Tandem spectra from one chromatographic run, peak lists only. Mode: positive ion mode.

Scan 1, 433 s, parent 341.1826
177.1252	5
247.2067	5
257.1855	5
273.1781	10
275.1984	6
293.2104	100
294.2132	32
295.2150	11
321.2423	11
339.1876	6

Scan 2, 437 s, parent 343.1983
105.0329	64
149.1312	63
157.0971	82
161.1360	68
223.1314	78
275.1559	77
301.1549	77
304.9976	67
327.2343	100
341.2092	76

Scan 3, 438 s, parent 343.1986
147.0805	90
157.1004	60
201.1324	76
207.1141	59
215.1439	70
276.1658	80
299.2016	100
320.6945	58
328.2561	60
341.2053	69

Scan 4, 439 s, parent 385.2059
181.0814	23
217.1194	68
218.1223	21
240.1767	22
258.1576	100
275.1638	28
287.1590	38
299.1605	75
327.2341	21
367.2242	39

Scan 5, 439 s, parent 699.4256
234.1593	9
235.1300	10
275.1623	6
315.1923	22
316.1965	4
343.2239	8
344.2299	4
361.2357	100
362.2397	20
363.2410	4

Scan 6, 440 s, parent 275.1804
105.0684	61
109.0987	66
119.0834	61
121.0693	57
145.1012	65
177.1261	100
185.1300	70
239.1802	96
257.1940	93
258.1936	57

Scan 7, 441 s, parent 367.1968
155.0815	37
221.0859	40
278.1734	62
321.1155	36
329.1745	100
329.2486	42
336.2163	39
337.1947	36
349.2135	38
365.1431	52

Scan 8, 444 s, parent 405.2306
105.0711	47
159.1213	53
171.0728	43
275.2037	78
329.1693	100
329.2538	45
337.2313	84
359.2206	61
360.2135	56
403.2403	44

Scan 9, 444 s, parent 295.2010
113.0971	43
131.0878	36
155.1081	49
160.1338	100
223.2115	57
226.9562	38
233.1918	35
251.1989	91
252.2074	61
293.2424	65

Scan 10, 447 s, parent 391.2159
131.0898	54
153.0022	77
153.1006	53
163.0068	69
203.0372	59
235.0614	67
310.2108	54
329.1761	100
343.2296	67
382.7551	81

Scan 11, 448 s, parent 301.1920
127.1180	58
145.0967	64
145.1279	64
147.1154	85
175.1455	100
183.1120	98
193.1284	64
201.1620	58
202.1707	76
259.0905	58

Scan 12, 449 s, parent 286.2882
105.0758	82
167.0860	78
169.0976	66
223.1405	60
253.2252	62
266.1674	62
268.3026	76
269.2305	69
284.2876	87
284.3322	100

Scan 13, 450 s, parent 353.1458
117.0714	31
189.0154	45
213.1706	30
223.1791	27
267.1323	31
271.0940	100
279.2326	27
295.1654	29
295.2217	58
350.2549	27

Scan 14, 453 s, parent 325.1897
95.0892	16
144.0871	18
154.0992	20
160.1289	23
186.2211	30
267.1684	16
276.2006	20
277.2113	32
281.1941	24
323.1955	100

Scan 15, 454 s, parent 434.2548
72.9544	100
155.1039	84
165.0685	92
239.1208	75
304.1927	67
351.2466	94
373.1848	75
390.2105	67
408.2488	83
431.2898	76

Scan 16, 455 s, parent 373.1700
164.9637	9
168.0831	7
181.9673	7
233.0661	8
282.2801	7
283.1465	7
295.2215	10
311.2109	8
371.1597	8
371.2546	100

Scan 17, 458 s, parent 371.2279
119.0928	36
128.0642	34
241.1707	37
264.1297	41
309.2185	100
310.2210	54
329.2433	45
369.1827	59
369.2444	86
369.2929	42

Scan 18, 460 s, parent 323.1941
107.0819	46
136.0712	49
151.1157	45
171.1452	46
191.1568	61
219.1730	45
275.1991	83
275.2312	59
276.1958	47
321.2395	100

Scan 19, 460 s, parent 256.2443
97.1001	67
111.1237	76
140.1054	68
170.1138	100
179.0934	94
191.1898	70
193.1120	90
196.2237	78
209.1896	76
237.2323	83

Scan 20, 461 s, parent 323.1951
107.0857	31
116.8927	29
219.1692	30
257.1920	34
275.2057	100
276.2014	30
277.2100	34
279.2322	44
285.2828	27
321.2413	62

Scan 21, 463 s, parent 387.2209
217.1219	36
221.1125	38
229.1790	38
259.1607	41
300.2043	100
325.2127	36
341.2114	67
385.2334	41
385.2677	59
385.3018	33

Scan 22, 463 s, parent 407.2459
92.0564	77
128.0643	89
133.1044	79
143.0860	77
161.1352	91
169.1240	89
305.2483	77
365.2130	91
393.2318	89
405.2530	100

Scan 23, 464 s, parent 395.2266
128.9687	35
131.0887	30
149.0221	30
197.1305	39
245.1574	29
309.1607	31
316.1683	31
392.2997	55
393.2083	73
393.2335	100

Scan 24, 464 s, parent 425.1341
151.0448	5
180.1039	5
199.9337	4
203.1791	5
268.1708	4
277.2184	5
345.2402	100
346.2433	31
347.2549	5
357.0984	5

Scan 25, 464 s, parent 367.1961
133.1056	28
141.0702	27
149.1387	26
156.1088	29
177.1683	26
251.1641	41
259.1841	29
319.2267	100
347.2618	62
365.2633	74

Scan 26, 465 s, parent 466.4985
189.0965	47
196.0147	49
199.1384	59
240.2880	49
265.9761	47
284.0977	57
320.2105	50
327.0392	54
387.2467	100
430.3598	49

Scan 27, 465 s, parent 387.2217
121.1010	34
217.1175	76
218.1231	39
258.1597	76
261.1467	58
299.1630	100
300.1595	41
325.2116	56
369.2441	74
385.2345	48

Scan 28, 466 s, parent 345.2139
115.0482	12
131.0864	20
145.0986	12
167.0823	11
171.1160	11
183.1121	13
186.1425	11
301.2149	16
312.2010	12
343.2238	100

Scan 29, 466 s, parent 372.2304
167.1453	83
189.1266	69
210.1057	67
217.1454	66
245.1574	76
265.1915	100
288.9572	66
325.2154	82
369.3031	67
370.2059	76

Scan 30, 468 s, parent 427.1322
205.1205	10
226.9578	9
284.2015	8
312.2009	9
345.2404	100
346.2453	29
363.2526	12
425.1705	12
425.2273	12
425.2793	12

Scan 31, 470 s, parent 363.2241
135.0781	5
233.1511	5
234.1592	56
235.1621	8
247.1669	7
274.1531	5
275.1626	100
276.1660	19
345.2408	12
346.2463	9

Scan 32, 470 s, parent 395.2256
172.1307	16
183.1121	16
199.1440	11
215.1243	12
227.0928	11
308.1400	15
311.1921	24
357.2751	12
393.1710	11
393.2415	100

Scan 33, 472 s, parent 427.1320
105.0799	7
119.0821	6
131.0945	7
217.1630	6
263.1539	7
345.2406	100
346.2403	35
347.2605	7
425.1644	9
425.2146	8

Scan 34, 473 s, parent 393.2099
133.1021	59
149.0216	100
152.0024	46
163.1492	48
265.0782	58
293.2547	61
340.1457	51
352.2389	53
359.1843	55
371.8309	56

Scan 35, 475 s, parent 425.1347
160.1212	8
214.7477	8
247.1576	8
285.0940	7
307.2263	8
311.2310	10
325.2171	8
345.2387	100
346.2408	27
347.2525	19

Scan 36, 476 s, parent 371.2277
131.0849	10
133.1017	8
147.1237	8
235.1707	7
251.1791	7
255.1469	7
307.2201	26
325.2137	8
369.1953	11
369.2376	100

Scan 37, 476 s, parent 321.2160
97.0645	44
121.0634	85
137.0556	52
163.1512	43
259.2372	48
265.1097	47
275.2015	73
277.2145	100
305.2554	70
319.2219	48

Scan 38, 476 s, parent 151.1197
92.0503	8
95.0891	11
120.0802	41
122.0968	9
134.0962	21
135.1035	100
135.1339	12
136.1058	7
141.9170	9
149.0217	7

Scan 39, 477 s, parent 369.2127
145.1004	44
171.1115	44
199.1130	42
238.1553	39
247.1455	43
263.1766	39
307.2289	55
327.2281	100
354.2465	41
367.2133	75

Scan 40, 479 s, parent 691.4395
345.2399	79
346.2421	11
347.2466	5
348.2499	4
369.2402	100
370.2423	39
370.3058	3
371.2552	9
647.4421	3

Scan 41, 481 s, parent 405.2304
187.1427	70
249.2236	83
279.1629	82
297.0347	79
311.1577	82
313.1226	76
326.2265	85
329.2368	68
379.9345	73
403.2681	100

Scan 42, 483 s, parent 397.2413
133.0952	59
171.1429	67
186.0991	59
205.8936	59
262.2160	59
319.2322	61
354.9868	57
357.2075	60
394.2625	100
395.2454	85

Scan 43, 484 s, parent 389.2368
149.0258	26
151.1058	19
167.0656	17
255.1767	27
309.1813	16
345.2404	17
346.2412	16
369.2369	17
387.2197	45
387.2468	100

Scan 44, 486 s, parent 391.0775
149.0296	4
179.0715	7
309.1827	26
310.1865	6
321.2446	5
343.1938	8
347.2586	7
388.2540	4
389.1099	100
389.2666	49

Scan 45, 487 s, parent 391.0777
309.1827	22
310.1866	5
389.1090	100
389.2645	10

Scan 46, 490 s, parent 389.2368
133.1027	54
149.0211	79
160.1263	54
161.1324	59
298.2048	51
301.2393	52
326.2225	57
331.9466	54
387.1781	100
387.2393	72

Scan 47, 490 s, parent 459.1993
159.1183	47
270.9468	47
295.1720	50
311.7156	44
319.1955	82
325.2072	100
337.2107	92
373.2818	50
389.2657	68
457.3482	43

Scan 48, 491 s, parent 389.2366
149.0209	80
157.1050	62
251.0397	66
291.1920	55
301.2115	62
304.2017	52
307.1844	69
325.2116	100
371.2648	52
387.2165	60

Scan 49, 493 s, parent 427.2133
105.0716	81
183.0666	48
288.9258	49
301.1434	100
311.2917	84
341.1522	71
345.2360	62
362.1886	41
388.0795	43
425.2879	54

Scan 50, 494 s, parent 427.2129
189.0203	25
189.1294	22
226.9519	46
257.2029	20
284.0475	19
288.9235	31
301.1450	56
302.1455	43
311.3001	26
425.2897	100

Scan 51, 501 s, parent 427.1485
226.9510	8
239.2437	4
288.9245	5
304.1612	4
311.2892	6
329.2340	6
336.2308	4
347.2572	100
348.2611	24
349.2633	5

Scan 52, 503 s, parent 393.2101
113.0889	13
130.9235	13
171.1036	13
233.0437	15
251.0474	100
280.2407	13
325.0583	13
325.0953	13
346.1450	13
391.2849	15

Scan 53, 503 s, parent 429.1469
157.0946	9
263.1701	8
275.1649	9
347.2535	100
348.2551	25
357.1430	8
375.7538	9
390.3354	8
427.2473	40
427.3352	22

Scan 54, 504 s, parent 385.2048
119.0863	25
122.0921	36
187.1374	25
269.2438	25
348.0247	29
349.2395	29
371.2212	26
382.3107	40
383.1949	100
383.3126	62

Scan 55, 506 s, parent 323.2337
147.1161	15
151.1140	32
173.1324	14
179.1418	38
241.1941	18
259.2060	21
277.2161	100
278.2191	32
279.2310	26
321.2402	18

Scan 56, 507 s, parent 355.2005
105.0718	66
112.0358	99
123.0794	68
189.1758	72
288.9200	86
312.2361	83
312.2607	68
313.2480	82
333.3004	69
353.1669	100

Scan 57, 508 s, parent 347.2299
227.1675	3
245.1750	4
303.2295	8
307.2080	3
345.1473	6
345.2407	100

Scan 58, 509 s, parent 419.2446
137.0513	83
175.1402	85
184.1310	86
211.1507	80
223.1731	72
275.1561	74
339.8701	74
355.2245	72
361.2910	100
392.2915	72

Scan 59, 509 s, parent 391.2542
223.1404	23
233.0389	28
251.0451	100
253.0574	24
325.0595	22
329.1615	23
334.3034	25
388.2785	25
389.2684	60
389.3966	23

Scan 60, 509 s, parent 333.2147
107.0839	17
109.1010	15
149.1303	15
150.1388	12
159.1165	32
163.1440	21
173.1346	15
215.1772	13
271.2421	100
289.2463	15

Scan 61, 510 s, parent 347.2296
149.0243	6
157.1020	6
219.1668	6
238.1798	6
247.2041	22
248.2141	8
303.2306	18
309.2197	9
345.1509	18
345.2397	100

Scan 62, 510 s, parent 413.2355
109.0994	7
145.1006	7
149.1308	7
176.1552	6
215.1805	6
271.2373	14
293.2237	9
347.2540	7
353.2444	100
354.2451	17

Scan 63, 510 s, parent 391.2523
95.0484	27
133.0813	24
149.0294	30
176.1130	28
197.0911	25
251.0459	100
252.0507	26
272.1829	28
352.2495	30
389.2597	33

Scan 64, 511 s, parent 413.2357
107.0838	6
133.1012	6
161.1337	8
163.1491	9
187.1452	8
271.2425	14
272.2524	6
293.2250	20
353.2455	100
354.2463	25

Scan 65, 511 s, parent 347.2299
134.0953	42
149.1288	51
152.1149	36
164.0574	38
184.1714	45
289.1394	46
299.2398	37
303.2305	67
345.0021	36
345.2331	100

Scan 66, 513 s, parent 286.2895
95.0891	35
101.0005	37
161.1374	44
166.1331	37
197.0743	40
244.1487	36
245.2785	35
268.3072	38
284.2923	100
284.3359	41

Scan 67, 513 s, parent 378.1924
156.1374	84
157.9985	41
165.1626	54
180.0876	46
182.0943	100
197.1385	40
201.1251	40
223.1699	55
294.2430	47
376.2367	46

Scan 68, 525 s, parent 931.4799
173.0930	64
229.1210	100
261.1469	84
295.1317	64
297.1853	86
329.1697	87
358.1977	76
363.1919	85
631.3649	95
929.5157	91

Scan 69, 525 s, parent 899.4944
301.2093	45
363.2111	37
431.2535	100
461.3121	34
531.3098	58
532.3145	37
600.3683	35
681.4487	37
869.5672	35
897.5536	60

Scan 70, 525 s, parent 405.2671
146.9796	68
175.1749	76
213.0666	75
251.0488	90
266.1649	70
361.2378	69
363.2298	70
383.6830	85
403.2399	83
403.2811	100

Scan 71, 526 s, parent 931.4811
261.1078	54
295.1325	75
329.1691	75
341.2032	52
363.1924	53
411.2124	75
512.3146	49
514.2945	54
531.3104	100
563.3755	50

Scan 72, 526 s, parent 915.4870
229.1226	58
295.1495	48
301.2100	90
363.1870	51
379.1859	51
397.2345	45
411.2447	68
413.2216	57
912.6139	60
913.5431	100

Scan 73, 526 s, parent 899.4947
229.1162	78
245.1387	72
257.1551	74
297.1904	83
431.2598	72
499.3275	100
500.3146	83
543.3474	80
599.3705	78
632.3737	89

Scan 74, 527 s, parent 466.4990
121.1030	45
157.0995	45
242.2856	72
275.0659	44
290.2875	45
342.2031	49
405.3394	50
419.2959	52
427.2006	100
464.2836	45

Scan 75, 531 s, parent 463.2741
107.0918	73
135.0066	67
173.0946	70
193.0891	69
226.9577	72
302.1889	75
329.1569	78
377.2467	69
419.2581	75
461.1659	100

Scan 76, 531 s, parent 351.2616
100.0786	25
124.0476	36
189.1259	36
293.2859	37
302.2560	25
303.2647	84
304.2684	30
305.2456	24
349.1840	100
349.2686	36

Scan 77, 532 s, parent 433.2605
144.0963	72
164.0647	54
178.9809	51
193.1251	50
233.1187	51
298.0736	52
349.2710	100
350.2772	84
430.2793	97
431.2017	79

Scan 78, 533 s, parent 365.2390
195.1152	52
237.1823	47
254.1465	49
260.2276	52
289.1792	60
301.0451	48
301.2108	46
305.2470	100
344.7869	52
351.3119	56

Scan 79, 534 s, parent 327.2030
195.1459	26
198.1871	21
265.2576	33
284.2947	30
285.2853	44
311.2901	25
324.3270	25
325.1679	25
325.2105	100
325.3277	25

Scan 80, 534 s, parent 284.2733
111.1149	78
121.0962	80
135.1162	89
157.1200	84
171.1345	78
191.1763	78
195.1805	99
247.2417	100
248.2525	79
265.2521	92

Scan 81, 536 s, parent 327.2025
121.1030	57
167.1424	68
239.1879	69
244.1208	63
247.2410	64
265.2540	65
266.2580	75
285.2912	100
299.1985	59
322.2424	63

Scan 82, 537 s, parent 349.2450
91.0531	35
135.1205	26
149.0246	26
195.1189	27
207.1751	81
243.2144	26
305.2421	53
311.2446	59
347.2577	100
347.2982	27

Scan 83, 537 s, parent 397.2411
130.1531	22
164.0424	26
196.9937	25
299.1647	24
327.2257	80
336.1702	45
383.1721	25
394.2156	23
395.2554	100
395.3906	27

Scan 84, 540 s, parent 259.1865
105.0697	45
120.9849	32
135.0071	30
151.1524	40
156.9776	34
161.1338	33
187.1210	30
241.1964	32
243.1802	36
257.0981	100

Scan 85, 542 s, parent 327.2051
127.1135	53
137.0955	51
253.2519	76
258.0731	52
263.2426	74
281.2419	65
286.3095	100
299.2589	86
300.2610	50
325.2066	53

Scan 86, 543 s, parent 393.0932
107.9711	7
143.0836	7
310.9859	6
311.1977	17
312.2006	8
321.1641	6
327.2297	9
377.3370	12
391.1262	100
391.2764	12

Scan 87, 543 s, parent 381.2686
107.9662	91
109.1029	95
179.1040	76
219.1760	76
233.1560	72
243.9347	78
257.1536	78
341.1811	100
378.2768	81
379.1758	79

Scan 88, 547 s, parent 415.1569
172.1150	67
172.1443	35
270.2280	39
287.1313	37
349.2648	40
371.1635	47
396.4416	43
413.2722	92
413.2881	100
413.3667	35

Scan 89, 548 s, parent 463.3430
161.0952	34
161.1432	30
177.0903	59
275.1639	34
315.1942	34
427.3570	67
433.2964	36
445.3680	100
446.3683	57
461.3280	35

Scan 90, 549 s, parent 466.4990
177.0928	41
179.0724	22
404.3589	28
428.3647	38
445.3714	100
446.3624	42
463.2912	21
463.3788	38
463.7878	37
464.3759	39

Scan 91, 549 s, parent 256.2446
149.1366	100
174.8932	78
185.1480	96
224.1586	86
238.2498	67

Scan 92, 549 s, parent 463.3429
139.0737	53
177.0953	92
301.2126	27
315.1938	29
361.2693	27
399.3761	32
427.3623	29
445.3667	100
446.3697	73
461.3142	34

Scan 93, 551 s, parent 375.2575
93.0747	46
128.9574	47
132.9943	41
147.1169	41
151.1108	42
243.1275	45
307.9586	43
337.2843	57
356.3131	44
373.2708	100

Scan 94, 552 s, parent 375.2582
95.0487	37
149.1364	42
156.1363	35
166.0925	37
205.1607	34
256.2390	44
357.1814	34
372.3117	40
373.2327	61
373.2706	100

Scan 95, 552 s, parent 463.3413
133.0632	63
163.1178	71
214.1335	55
275.1604	100
303.2323	55
420.2384	67
445.3706	63
446.3775	90
461.3202	60
463.3476	71

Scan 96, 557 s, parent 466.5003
105.0695	59
107.9688	56
240.2825	52
281.1437	56
351.2176	59
401.2829	53
433.2445	70
463.2896	100
463.7943	93
464.2856	53

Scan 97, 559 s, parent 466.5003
189.1016	83
242.2847	81
299.1638	84
321.2037	84
335.6757	83
343.1897	86
385.2534	94
450.3133	83
464.1947	84
464.7692	100

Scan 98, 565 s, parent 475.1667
173.0945	50
181.9206	40
241.1976	44
270.9788	50
369.2375	61
393.7929	42
397.2699	100
417.2886	41
473.3297	50
473.5006	57

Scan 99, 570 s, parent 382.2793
107.9729	56
111.1214	56
158.9652	63
194.0943	65
213.1877	65
219.1254	66
226.9604	100
340.1669	51
341.4229	52
363.3165	70

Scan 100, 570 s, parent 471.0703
116.0555	76
172.1150	100
181.1195	25
218.1664	33
286.0322	39
295.0283	26
329.2477	25
397.1563	27
469.2440	57
469.2953	81

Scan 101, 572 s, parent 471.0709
116.0519	52
128.1424	23
172.1155	100
173.1188	19
286.0376	21
288.0359	15
347.0926	13
468.5445	12
469.2941	34
469.3841	25

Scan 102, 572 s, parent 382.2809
118.9449	80
175.9517	78
179.1834	100
180.0152	94
202.0429	91
250.1567	96
271.1626	85
346.2406	83
353.2615	80
359.2698	76

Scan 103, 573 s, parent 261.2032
107.0877	35
117.0754	27
121.1148	32
135.1165	48
161.1331	41
187.1557	27
243.2089	100
246.1325	33
259.1175	29
259.2861	48

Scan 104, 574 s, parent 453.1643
147.9984	7
194.1633	7
287.2184	8
327.2324	9
345.2374	54
351.2875	13
373.2704	100
374.2758	28
413.2603	11
434.3172	8

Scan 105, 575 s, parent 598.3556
142.0068	35
226.9490	100
294.0816	30
320.1982	42
377.2849	33
595.2781	34
595.3810	35
595.9171	33
596.2444	38
596.3864	32

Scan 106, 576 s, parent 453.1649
149.0966	12
149.1293	11
277.2099	10
345.2398	27
352.3003	23
369.1902	9
373.2707	100
374.2758	23
375.2625	10
450.7469	11

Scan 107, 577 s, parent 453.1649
60.0265	3
215.1819	3
345.2418	20
346.2464	11
351.2922	5
373.2723	100
374.2743	35
382.2949	4
413.2612	4
451.3301	4

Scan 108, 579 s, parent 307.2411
95.0862	13
109.1015	20
123.1191	24
147.1322	14
149.1383	13
159.1156	18
243.2105	24
261.2233	38
305.1612	100
305.2468	14

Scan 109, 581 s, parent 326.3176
130.0776	38
153.1591	30
213.1291	33
256.2646	100
256.8686	37
265.0704	33
268.1793	30
289.1825	36
306.2208	50
324.2324	43

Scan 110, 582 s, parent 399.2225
155.0929	56
223.1393	48
301.1434	70
302.1466	100
311.2879	47
323.2526	39
337.1853	50
397.1890	45
397.3252	59
397.4884	41

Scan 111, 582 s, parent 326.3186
117.1591	31
158.1537	33
186.2201	26
248.8738	33
251.8802	26
252.0634	33
256.2648	100
257.2716	28
307.2629	28
315.1025	25

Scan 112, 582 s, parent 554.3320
226.9596	30
261.2713	30
376.2574	26
524.3555	28
543.3720	29
551.3501	100
551.4536	53
551.6201	28
552.3531	61
552.3882	74

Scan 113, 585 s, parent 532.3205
181.1241	67
226.9493	100
292.2417	62
319.1590	59
347.2693	67
521.8766	90
528.4221	68
529.3418	61
529.8729	75
530.3772	95

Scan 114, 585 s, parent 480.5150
135.1149	62
199.1118	64
215.0937	79
241.1878	60
242.2859	59
255.9951	57
259.0569	63
289.1921	70
371.8092	57
441.2918	100

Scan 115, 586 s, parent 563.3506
234.1580	39
235.1329	100
239.1247	18
275.1635	25
345.2411	36
346.2489	20
405.2974	61
517.3826	61
518.3864	28
561.3861	31

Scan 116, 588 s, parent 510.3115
217.0799	9
257.2497	10
276.1647	11
449.3310	33
471.0943	11
499.3588	12
507.3421	17
507.8057	13
508.3462	11
508.5784	100

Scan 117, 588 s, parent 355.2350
99.0581	31
131.0801	29
161.0611	29
265.1481	32
312.2065	43
317.2573	29
325.3201	31
331.3048	100
340.2394	36
353.2946	38

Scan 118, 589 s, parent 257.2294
103.0772	6
125.0956	6
131.1120	8
135.1220	6
173.1363	7
229.2176	100
230.2205	15
231.2219	8
247.2281	15
248.2293	10

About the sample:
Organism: Cyanobacteria
Mass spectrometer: maXis
Study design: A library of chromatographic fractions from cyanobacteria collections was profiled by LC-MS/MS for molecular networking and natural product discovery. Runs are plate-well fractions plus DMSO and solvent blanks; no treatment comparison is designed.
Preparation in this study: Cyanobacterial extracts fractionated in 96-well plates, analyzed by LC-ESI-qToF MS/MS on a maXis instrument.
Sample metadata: method: LC-ESI-qToF MS/MS, maXis
Study: Cyanobacteria
